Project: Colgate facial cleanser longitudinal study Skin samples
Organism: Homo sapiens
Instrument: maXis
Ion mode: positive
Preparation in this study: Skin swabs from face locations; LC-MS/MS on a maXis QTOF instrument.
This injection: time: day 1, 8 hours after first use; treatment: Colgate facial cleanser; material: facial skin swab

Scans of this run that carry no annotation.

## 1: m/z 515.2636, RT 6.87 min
BEGIN PEAKS
> 135.113 67
> 183.107 76
> 188.127 55
> 201.124 72
> 217.159 66
> 221.127 61
> 239.149 80
> 273.196 103
> 285.225 75
> 289.191 78
> 312.292 69
> 314.287 57
> 385.298 54
> 407.200 60
> 427.215 64
> 513.338 70
> 513.371 109
> 515.270 999
END PEAKS

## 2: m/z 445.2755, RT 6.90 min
BEGIN PEAKS
> 179.139 178
> 187.144 260
> 196.073 181
> 199.149 209
> 203.167 164
> 223.145 195
> 233.049 275
> 254.247 212
> 255.231 390
> 256.222 192
> 309.282 187
> 358.134 161
> 399.218 198
> 425.178 190
> 425.307 218
> 443.294 999
> 443.341 860
> 443.388 209
END PEAKS

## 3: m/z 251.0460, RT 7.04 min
BEGIN PEAKS
> 95.079 102
> 97.929 35
> 123.116 148
> 148.987 127
> 151.978 94
> 153.069 206
> 154.987 125
> 207.062 108
> 211.953 92
> 232.213 75
> 233.041 131
> 233.227 114
> 249.168 104
> 251.046 999
END PEAKS

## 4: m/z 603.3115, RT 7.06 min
BEGIN PEAKS
> 133.084 28
> 177.112 13
> 195.117 9
> 239.088 17
> 263.159 11
> 267.160 11
> 327.202 12
> 439.339 11
> 480.342 11
> 483.367 76
> 484.366 34
> 523.338 9
> 523.373 11
> 523.421 74
> 524.361 17
> 524.431 40
> 566.405 9
> 603.314 999
END PEAKS

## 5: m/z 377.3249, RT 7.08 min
BEGIN PEAKS
> 89.063 251
> 111.112 106
> 133.087 355
> 172.133 64
> 177.110 175
> 183.217 122
> 184.215 129
> 195.125 999
> 196.133 83
> 201.127 79
> 234.112 74
> 243.022 79
> 289.291 87
> 337.172 78
> 340.263 81
> 359.250 91
> 375.685 112
> 377.322 672
END PEAKS

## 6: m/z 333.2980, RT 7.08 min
BEGIN PEAKS
> 89.059 310
> 108.070 105
> 123.119 109
> 133.081 437
> 149.059 125
> 151.095 999
> 152.096 125
> 167.113 107
> 197.081 73
> 227.232 195
> 240.239 97
> 245.187 97
> 255.232 111
> 273.263 93
> 293.210 95
> 315.182 103
> 331.217 81
> 333.295 753
END PEAKS

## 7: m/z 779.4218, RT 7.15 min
BEGIN PEAKS
> 133.088 39
> 141.070 34
> 306.217 32
> 307.224 38
> 369.232 39
> 441.226 47
> 461.366 33
> 659.471 106
> 660.480 49
> 678.490 75
> 679.484 43
> 691.366 32
> 693.994 85
> 699.519 61
> 776.522 39
> 777.378 34
> 777.501 225
> 779.420 999
END PEAKS

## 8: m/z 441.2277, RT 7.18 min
BEGIN PEAKS
> 123.109 48
> 131.070 70
> 142.936 54
> 145.104 83
> 151.096 109
> 180.150 47
> 219.138 77
> 237.154 57
> 249.144 67
> 268.270 57
> 269.240 45
> 293.289 45
> 311.102 53
> 361.326 92
> 397.245 54
> 425.344 60
> 439.301 110
> 441.225 999
END PEAKS

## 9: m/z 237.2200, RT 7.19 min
BEGIN PEAKS
> 95.086 178
> 135.117 178
> 137.130 90
> 140.996 126
> 187.066 97
> 189.005 127
> 219.211 349
> 237.217 999
END PEAKS

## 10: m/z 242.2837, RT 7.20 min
BEGIN PEAKS
> 101.055 104
> 135.110 102
> 157.130 91
> 163.146 93
> 205.186 93
> 215.126 97
> 242.281 999
END PEAKS

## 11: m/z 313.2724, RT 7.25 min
BEGIN PEAKS
> 97.062 140
> 149.059 341
> 171.103 153
> 172.139 225
> 182.083 89
> 187.152 112
> 217.196 119
> 231.208 147
> 249.185 174
> 265.191 160
> 268.158 164
> 277.186 211
> 283.022 164
> 297.239 143
> 311.160 365
> 311.192 126
> 313.269 999
END PEAKS

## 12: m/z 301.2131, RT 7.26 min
BEGIN PEAKS
> 122.100 43
> 150.130 39
> 219.207 145
> 236.207 57
> 237.221 195
> 238.223 97
> 239.077 38
> 253.205 41
> 253.250 36
> 267.151 78
> 281.259 85
> 283.191 77
> 283.272 52
> 301.212 999
END PEAKS

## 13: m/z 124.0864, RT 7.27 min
BEGIN PEAKS
> 123.117 102
> 124.037 247
> 124.087 999
> 124.230 37
END PEAKS

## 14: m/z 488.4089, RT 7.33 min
BEGIN PEAKS
> 104.071 204
> 105.068 8
> 160.101 8
> 214.142 22
> 225.223 11
> 226.224 17
> 361.266 9
> 485.251 219
> 485.333 9
> 486.255 235
> 486.356 12
> 488.409 999
END PEAKS

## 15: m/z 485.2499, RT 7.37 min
BEGIN PEAKS
> 104.070 225
> 107.083 70
> 135.119 62
> 195.102 147
> 195.122 253
> 196.130 67
> 213.108 69
> 221.127 77
> 295.079 63
> 307.185 65
> 367.258 75
> 405.354 999
> 406.366 211
> 468.363 112
> 482.381 70
> 483.315 102
> 483.383 246
> 485.248 544
END PEAKS

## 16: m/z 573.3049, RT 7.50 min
BEGIN PEAKS
> 164.116 27
> 170.200 31
> 205.160 24
> 239.087 42
> 283.174 51
> 289.091 109
> 303.970 38
> 311.279 28
> 313.274 30
> 352.147 25
> 397.359 26
> 454.356 35
> 493.422 121
> 494.422 42
> 570.481 29
> 571.354 108
> 571.469 36
> 573.306 999
END PEAKS

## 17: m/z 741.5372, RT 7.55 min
BEGIN PEAKS
> 133.086 56
> 177.111 31
> 283.263 999
> 284.267 220
> 738.460 53
> 741.538 190
END PEAKS

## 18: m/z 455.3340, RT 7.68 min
BEGIN PEAKS
> 85.028 11
> 97.063 10
> 111.078 9
> 144.103 11
> 174.131 7
> 176.158 8
> 177.167 9
> 185.127 12
> 191.193 13
> 268.124 8
> 308.256 9
> 308.280 10
> 325.276 7
> 397.324 13
> 437.356 9
> 453.334 17
> 453.379 16
> 455.339 999
END PEAKS

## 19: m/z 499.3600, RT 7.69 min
BEGIN PEAKS
> 91.063 29
> 110.102 27
> 165.060 23
> 169.089 27
> 195.101 31
> 196.134 31
> 230.203 25
> 239.221 21
> 243.104 25
> 268.169 27
> 283.259 25
> 327.144 31
> 377.326 21
> 481.357 20
> 496.334 33
> 496.361 36
> 497.362 118
> 499.362 999
END PEAKS

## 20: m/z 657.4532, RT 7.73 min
BEGIN PEAKS
> 87.052 15
> 133.087 14
> 141.162 17
> 175.157 15
> 203.131 15
> 217.106 25
> 227.133 16
> 229.157 15
> 310.278 14
> 337.102 25
> 338.099 17
> 339.292 29
> 340.291 15
> 378.189 15
> 383.310 30
> 655.441 36
> 655.475 24
> 657.453 999
END PEAKS

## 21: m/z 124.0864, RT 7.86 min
BEGIN PEAKS
> 123.092 26
> 124.087 999
> 124.268 16
> 124.536 17
END PEAKS

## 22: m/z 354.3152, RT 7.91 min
BEGIN PEAKS
> 113.081 192
> 115.063 161
> 117.078 221
> 135.119 125
> 138.097 209
> 213.109 141
> 217.190 119
> 221.193 286
> 263.012 127
> 265.136 125
> 283.244 116
> 301.290 204
> 311.265 164
> 319.300 122
> 331.297 671
> 338.328 147
> 352.293 113
> 354.319 999
END PEAKS

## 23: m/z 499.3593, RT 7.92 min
BEGIN PEAKS
> 83.050 36
> 123.077 32
> 166.098 45
> 186.112 50
> 197.081 25
> 199.139 32
> 239.113 40
> 239.247 30
> 255.009 28
> 283.253 35
> 311.294 41
> 381.272 79
> 402.344 30
> 413.281 27
> 423.281 33
> 439.312 39
> 497.358 215
> 499.358 999
END PEAKS

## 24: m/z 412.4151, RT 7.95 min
BEGIN PEAKS
> 109.108 78
> 125.139 110
> 130.084 98
> 162.104 65
> 171.098 94
> 174.140 65
> 177.109 98
> 213.148 92
> 223.132 92
> 353.200 82
> 353.240 69
> 364.383 67
> 365.150 72
> 393.250 85
> 394.414 197
> 410.400 61
> 410.480 69
> 412.420 999
END PEAKS

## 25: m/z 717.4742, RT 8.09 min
BEGIN PEAKS
> 109.066 12
> 125.092 16
> 154.089 12
> 171.101 14
> 177.128 15
> 187.058 17
> 242.279 15
> 267.170 12
> 281.137 13
> 282.124 13
> 283.163 19
> 311.295 22
> 319.139 13
> 393.208 17
> 507.404 12
> 659.467 48
> 660.480 15
> 717.473 999
END PEAKS

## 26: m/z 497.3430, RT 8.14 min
BEGIN PEAKS
> 97.099 70
> 111.079 38
> 165.088 42
> 231.091 53
> 258.158 48
> 268.263 40
> 310.253 44
> 346.139 38
> 360.225 43
> 371.149 38
> 397.237 61
> 477.400 51
> 478.409 42
> 481.399 63
> 494.452 43
> 495.338 74
> 495.373 87
> 497.345 999
END PEAKS

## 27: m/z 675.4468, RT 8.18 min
BEGIN PEAKS
> 95.082 49
> 117.055 30
> 117.091 78
> 118.096 32
> 133.085 72
> 175.132 139
> 177.110 149
> 234.177 39
> 375.214 57
> 377.214 53
> 469.344 30
> 483.370 32
> 555.423 30
> 656.490 29
> 672.424 44
> 673.451 149
> 673.922 39
> 675.443 999
END PEAKS

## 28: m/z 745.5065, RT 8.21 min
BEGIN PEAKS
> 171.138 10
> 172.141 11
> 228.205 17
> 249.176 9
> 307.117 9
> 375.210 8
> 391.217 8
> 441.375 10
> 444.250 10
> 484.395 9
> 620.413 8
> 641.370 10
> 727.504 8
> 742.452 10
> 742.548 19
> 743.452 9
> 743.512 19
> 745.505 999
END PEAKS

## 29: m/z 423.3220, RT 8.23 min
BEGIN PEAKS
> 93.068 98
> 126.104 87
> 127.075 47
> 165.971 47
> 168.103 93
> 175.153 67
> 217.119 56
> 217.195 75
> 245.217 72
> 297.267 53
> 341.279 63
> 407.326 56
> 407.364 57
> 408.382 51
> 418.246 62
> 421.263 96
> 421.307 61
> 423.319 999
END PEAKS

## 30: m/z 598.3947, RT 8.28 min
BEGIN PEAKS
> 89.062 79
> 113.133 45
> 133.086 124
> 134.060 46
> 134.093 48
> 209.193 49
> 213.148 50
> 283.172 54
> 333.194 46
> 341.348 96
> 347.164 47
> 461.259 55
> 587.417 51
> 595.423 47
> 595.925 73
> 596.397 57
> 596.496 59
> 598.393 999
END PEAKS

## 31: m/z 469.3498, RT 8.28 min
BEGIN PEAKS
> 96.090 137
> 127.072 88
> 161.131 88
> 167.107 78
> 171.060 116
> 179.109 82
> 191.180 104
> 206.200 116
> 219.207 66
> 231.201 78
> 369.254 259
> 370.258 64
> 409.340 150
> 411.325 78
> 437.310 99
> 467.181 93
> 467.371 142
> 469.350 999
END PEAKS

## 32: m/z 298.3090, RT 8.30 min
BEGIN PEAKS
> 161.131 622
> 176.144 188
> 205.196 204
> 217.188 315
> 222.156 204
> 231.209 146
> 238.114 204
> 251.236 184
> 257.250 377
> 296.284 108
> 296.792 69
> 298.307 999
END PEAKS

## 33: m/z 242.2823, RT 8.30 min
BEGIN PEAKS
> 223.132 95
> 242.282 999
END PEAKS

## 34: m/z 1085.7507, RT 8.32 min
BEGIN PEAKS
> 111.073 8
> 177.114 11
> 209.144 8
> 219.131 12
> 275.158 8
> 429.310 8
> 547.186 8
> 621.356 8
> 774.556 8
> 997.717 8
> 999.571 10
> 1043.769 9
> 1064.754 8
> 1082.792 13
> 1083.672 12
> 1083.715 16
> 1083.823 9
> 1085.752 999
END PEAKS

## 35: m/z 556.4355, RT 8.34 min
BEGIN PEAKS
> 105.072 44
> 137.131 29
> 160.115 27
> 184.094 32
> 196.133 37
> 205.155 32
> 207.109 31
> 234.191 42
> 248.235 28
> 308.222 161
> 309.219 71
> 311.257 38
> 311.286 32
> 334.276 162
> 335.280 54
> 338.234 31
> 554.422 26
> 556.436 999
END PEAKS

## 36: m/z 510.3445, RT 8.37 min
BEGIN PEAKS
> 89.058 245
> 99.047 274
> 133.087 278
> 155.180 200
> 163.077 174
> 175.150 233
> 177.108 195
> 179.071 176
> 179.144 200
> 207.100 264
> 226.216 281
> 254.251 269
> 323.228 178
> 389.284 174
> 467.351 247
> 499.863 226
> 508.542 169
> 510.345 999
END PEAKS

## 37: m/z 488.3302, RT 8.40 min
BEGIN PEAKS
> 133.087 93
> 147.064 136
> 163.147 104
> 171.101 97
> 193.110 75
> 205.126 135
> 212.136 118
> 233.113 999
> 233.225 77
> 234.116 331
> 251.127 91
> 311.155 99
> 344.310 85
> 347.147 69
> 389.271 83
> 389.316 80
> 471.068 83
> 485.236 82
END PEAKS

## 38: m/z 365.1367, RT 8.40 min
BEGIN PEAKS
> 121.109 83
> 171.139 48
> 205.081 52
> 247.129 37
> 265.141 40
> 305.143 64
> 306.205 67
> 307.228 32
> 320.287 44
> 325.311 41
> 363.243 37
> 363.284 52
> 365.135 999
END PEAKS

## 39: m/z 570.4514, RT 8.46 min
BEGIN PEAKS
> 110.099 52
> 111.045 42
> 151.112 80
> 180.139 56
> 182.116 43
> 196.130 47
> 227.201 38
> 236.171 56
> 254.174 358
> 255.180 86
> 255.230 41
> 256.173 41
> 266.217 46
> 284.189 40
> 402.335 186
> 403.337 107
> 552.387 40
> 570.451 999
END PEAKS

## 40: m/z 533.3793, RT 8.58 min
BEGIN PEAKS
> 89.056 125
> 95.085 151
> 105.003 105
> 133.084 181
> 177.109 114
> 219.099 118
> 231.134 105
> 235.207 109
> 254.249 216
> 270.256 110
> 273.036 109
> 273.187 202
> 282.278 135
> 325.232 102
> 475.293 99
> 531.359 142
> 531.403 122
> 533.380 999
END PEAKS

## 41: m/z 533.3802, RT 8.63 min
BEGIN PEAKS
> 111.084 37
> 171.138 41
> 190.114 31
> 190.142 42
> 233.112 33
> 254.252 33
> 267.268 45
> 295.221 52
> 298.267 31
> 333.193 41
> 433.346 33
> 490.818 38
> 513.417 46
> 517.433 36
> 531.363 72
> 531.400 51
> 531.448 92
> 533.380 999
END PEAKS

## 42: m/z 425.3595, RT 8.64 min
BEGIN PEAKS
> 89.056 29
> 95.049 24
> 111.076 26
> 123.081 23
> 146.102 22
> 168.104 21
> 181.084 34
> 184.127 23
> 202.170 21
> 227.197 65
> 228.201 30
> 267.151 27
> 316.132 29
> 333.154 31
> 364.285 21
> 409.358 24
> 423.245 37
> 425.358 999
END PEAKS

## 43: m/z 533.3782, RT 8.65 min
BEGIN PEAKS
> 105.000 176
> 125.096 187
> 149.103 195
> 159.112 220
> 171.136 206
> 180.118 223
> 211.095 198
> 257.138 182
> 277.141 179
> 277.187 171
> 281.226 179
> 282.281 339
> 295.188 198
> 325.244 193
> 531.328 263
> 531.360 396
> 531.400 323
> 533.374 999
END PEAKS

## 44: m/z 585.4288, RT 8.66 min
BEGIN PEAKS
> 89.061 171
> 117.091 228
> 215.146 163
> 280.266 171
> 281.246 168
> 282.278 235
> 313.277 180
> 443.330 448
> 451.378 198
> 485.346 999
> 486.364 168
> 566.511 517
> 566.553 277
> 567.528 250
> 582.391 168
> 582.460 161
> 583.452 193
> 585.430 633
END PEAKS

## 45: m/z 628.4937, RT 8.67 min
BEGIN PEAKS
> 117.094 193
> 125.090 201
> 178.087 232
> 197.119 237
> 236.178 184
> 244.155 656
> 264.271 223
> 272.253 204
> 310.297 209
> 349.255 179
> 411.361 173
> 413.373 209
> 470.403 405
> 608.553 206
> 611.590 193
> 625.261 198
> 625.486 187
> 628.499 999
END PEAKS

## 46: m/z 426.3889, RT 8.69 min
BEGIN PEAKS
> 99.083 58
> 124.087 57
> 125.082 45
> 135.115 50
> 169.155 42
> 198.194 65
> 215.175 63
> 226.216 999
> 227.217 119
> 228.204 60
> 244.227 456
> 245.235 114
> 247.203 47
> 295.110 46
> 340.299 45
> 363.257 49
> 407.367 46
> 408.368 44
END PEAKS

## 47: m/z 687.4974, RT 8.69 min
BEGIN PEAKS
> 161.133 36
> 225.044 39
> 355.077 42
> 356.066 32
> 360.038 64
> 371.099 110
> 372.099 78
> 384.365 30
> 429.084 45
> 430.089 81
> 431.085 40
> 685.487 999
> 687.499 959
END PEAKS

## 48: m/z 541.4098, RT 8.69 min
BEGIN PEAKS
> 111.042 120
> 163.110 110
> 210.114 92
> 227.129 143
> 241.118 86
> 272.249 87
> 280.275 94
> 300.312 114
> 313.271 92
> 399.305 465
> 400.318 99
> 441.319 819
> 442.328 165
> 507.455 100
> 522.491 163
> 538.536 103
> 539.270 102
> 541.409 999
END PEAKS

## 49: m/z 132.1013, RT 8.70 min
BEGIN PEAKS
> 86.093 359
> 100.511 157
> 132.102 999
END PEAKS

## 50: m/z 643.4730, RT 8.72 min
BEGIN PEAKS
> 82.071 48
> 97.065 44
> 118.098 50
> 129.082 44
> 201.159 47
> 227.199 72
> 233.173 103
> 245.138 40
> 257.245 85
> 277.223 50
> 281.245 64
> 309.279 42
> 340.328 56
> 369.188 47
> 425.301 43
> 427.360 42
> 641.466 141
> 643.479 999
END PEAKS

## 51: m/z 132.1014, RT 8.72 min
BEGIN PEAKS
> 121.970 498
> 132.100 999
END PEAKS

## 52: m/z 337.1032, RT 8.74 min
BEGIN PEAKS
> 95.087 78
> 111.116 34
> 128.109 34
> 133.080 37
> 156.146 37
> 180.101 32
> 182.155 37
> 216.073 41
> 233.228 32
> 237.110 49
> 237.253 29
> 239.197 28
> 242.027 41
> 277.113 33
> 319.284 39
> 320.297 46
> 335.187 56
> 337.107 999
END PEAKS

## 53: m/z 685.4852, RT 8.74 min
BEGIN PEAKS
> 89.064 38
> 179.105 31
> 257.235 38
> 264.267 45
> 342.207 34
> 355.075 38
> 371.107 51
> 372.117 46
> 403.246 34
> 411.369 43
> 429.244 35
> 465.363 37
> 525.401 31
> 608.389 34
> 658.556 38
> 683.480 47
> 683.543 74
> 685.485 999
END PEAKS

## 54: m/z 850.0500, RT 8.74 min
BEGIN PEAKS
> 167.105 84
> 175.137 70
> 213.159 74
> 227.928 138
> 279.293 77
> 295.208 77
> 301.192 81
> 519.303 70
> 563.964 129
> 583.979 80
> 621.416 69
> 763.948 90
> 808.003 999
> 808.987 156
> 809.023 131
> 847.560 90
> 847.614 142
> 850.057 340
END PEAKS

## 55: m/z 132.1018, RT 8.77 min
BEGIN PEAKS
> 86.096 243
> 115.969 103
> 132.100 999
END PEAKS

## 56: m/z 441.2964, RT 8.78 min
BEGIN PEAKS
> 111.109 107
> 123.114 77
> 125.127 90
> 137.137 69
> 169.161 83
> 177.083 72
> 191.182 151
> 223.096 72
> 227.116 85
> 240.229 77
> 247.210 71
> 255.121 105
> 269.226 78
> 277.251 85
> 316.161 84
> 423.334 79
> 425.377 150
> 441.301 999
END PEAKS

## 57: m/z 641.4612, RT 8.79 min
BEGIN PEAKS
> 95.049 57
> 125.023 47
> 137.131 82
> 157.130 58
> 161.134 48
> 184.132 62
> 227.176 50
> 229.151 52
> 258.172 46
> 281.250 98
> 324.153 50
> 435.388 54
> 470.392 54
> 501.392 48
> 543.389 57
> 638.489 66
> 639.468 106
> 641.460 999
END PEAKS

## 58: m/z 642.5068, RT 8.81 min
BEGIN PEAKS
> 161.129 66
> 175.137 71
> 185.133 44
> 186.145 57
> 196.129 43
> 197.076 62
> 228.162 44
> 235.161 43
> 258.168 371
> 259.189 60
> 411.356 55
> 442.299 49
> 470.397 74
> 501.378 100
> 543.389 340
> 544.397 152
> 640.451 41
> 642.511 999
END PEAKS

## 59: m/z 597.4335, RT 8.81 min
BEGIN PEAKS
> 115.075 22
> 166.129 22
> 172.149 26
> 173.151 40
> 177.112 24
> 265.278 20
> 278.203 20
> 282.281 20
> 292.302 46
> 293.304 19
> 310.318 75
> 311.313 42
> 312.316 28
> 348.263 37
> 576.582 23
> 594.613 48
> 595.427 24
> 597.434 999
END PEAKS

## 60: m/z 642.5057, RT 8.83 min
BEGIN PEAKS
> 169.047 63
> 176.129 46
> 177.127 40
> 186.144 50
> 215.163 55
> 240.162 74
> 242.169 40
> 258.169 569
> 265.278 61
> 343.235 50
> 470.390 82
> 471.394 44
> 501.377 174
> 543.386 325
> 544.380 248
> 639.459 49
> 640.508 40
> 642.510 999
END PEAKS

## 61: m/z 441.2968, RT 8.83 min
BEGIN PEAKS
> 83.085 51
> 95.087 55
> 99.080 59
> 101.070 53
> 105.071 79
> 110.070 81
> 125.096 55
> 138.133 39
> 171.002 40
> 187.109 54
> 226.220 40
> 244.225 63
> 253.144 38
> 282.105 46
> 406.372 41
> 423.323 64
> 439.351 76
> 441.302 999
END PEAKS

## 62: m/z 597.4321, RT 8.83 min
BEGIN PEAKS
> 117.090 116
> 173.153 201
> 175.136 148
> 233.175 117
> 236.235 153
> 285.127 162
> 292.298 139
> 297.094 106
> 309.273 194
> 310.313 378
> 311.309 311
> 499.370 116
> 576.558 162
> 577.583 153
> 578.545 123
> 595.461 195
> 595.498 173
> 597.431 999
END PEAKS

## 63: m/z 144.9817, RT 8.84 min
BEGIN PEAKS
> 121.964 470
> 132.286 42
> 144.983 999
END PEAKS

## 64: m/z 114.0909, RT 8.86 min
BEGIN PEAKS
> 96.082 115
> 114.091 999
END PEAKS

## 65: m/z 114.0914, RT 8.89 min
BEGIN PEAKS
> 113.070 142
> 114.091 999
> 114.398 26
END PEAKS

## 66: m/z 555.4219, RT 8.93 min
BEGIN PEAKS
> 85.102 59
> 241.183 59
> 273.194 68
> 280.264 108
> 283.272 63
> 299.227 88
> 299.260 139
> 395.308 60
> 413.323 191
> 414.323 130
> 455.333 888
> 456.341 168
> 523.408 139
> 536.507 62
> 537.539 78
> 540.497 60
> 552.476 259
> 555.425 999
END PEAKS

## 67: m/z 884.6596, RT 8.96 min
BEGIN PEAKS
> 199.167 66
> 227.200 999
> 228.203 118
> 255.227 101
> 884.660 381
END PEAKS

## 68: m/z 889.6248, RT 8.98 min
BEGIN PEAKS
> 87.045 47
> 95.048 28
> 117.088 65
> 123.115 31
> 192.094 36
> 203.131 57
> 225.041 36
> 227.204 57
> 229.141 31
> 256.229 39
> 280.027 28
> 284.262 47
> 355.059 40
> 432.078 28
> 566.563 29
> 886.640 31
> 887.671 114
> 889.622 999
END PEAKS

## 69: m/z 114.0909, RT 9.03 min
BEGIN PEAKS
> 96.082 136
> 114.091 999
END PEAKS

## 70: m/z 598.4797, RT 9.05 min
BEGIN PEAKS
> 87.042 175
> 123.120 128
> 175.127 167
> 185.130 110
> 207.933 255
> 209.118 123
> 230.205 122
> 233.175 149
> 239.166 148
> 281.232 213
> 309.276 299
> 333.273 197
> 334.269 458
> 350.269 154
> 351.261 136
> 352.284 136
> 551.415 132
> 598.487 999
END PEAKS

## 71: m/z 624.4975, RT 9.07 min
BEGIN PEAKS
> 117.090 38
> 161.131 32
> 173.153 50
> 175.132 31
> 234.182 34
> 307.257 28
> 308.222 189
> 309.221 61
> 311.949 33
> 334.276 82
> 349.960 29
> 376.283 146
> 377.286 43
> 402.336 95
> 403.342 49
> 540.013 85
> 622.028 839
> 624.500 999
END PEAKS

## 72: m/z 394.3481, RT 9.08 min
BEGIN PEAKS
> 133.098 125
> 145.100 114
> 149.023 125
> 151.112 169
> 152.105 264
> 173.909 33
> 187.150 308
> 197.189 163
> 297.262 142
> 333.241 133
> 341.264 185
> 354.379 223
> 377.193 95
> 394.347 999
END PEAKS

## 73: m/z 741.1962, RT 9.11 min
BEGIN PEAKS
> 225.042 240
> 239.094 285
> 240.096 148
> 281.054 201
> 299.061 999
> 300.063 319
> 301.057 206
> 344.976 122
> 355.070 192
> 356.067 118
> 359.028 418
> 415.039 204
> 429.090 272
> 430.089 109
> 431.088 121
> 503.107 580
> 504.109 325
> 505.105 135
END PEAKS

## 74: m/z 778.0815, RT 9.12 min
BEGIN PEAKS
> 97.063 114
> 215.971 136
> 227.209 116
> 233.179 169
> 245.943 109
> 253.211 117
> 269.248 288
> 315.931 116
> 316.215 138
> 357.953 161
> 459.266 111
> 469.983 116
> 479.398 129
> 693.989 999
> 694.035 136
> 694.996 196
> 736.027 198
> 778.086 296
END PEAKS
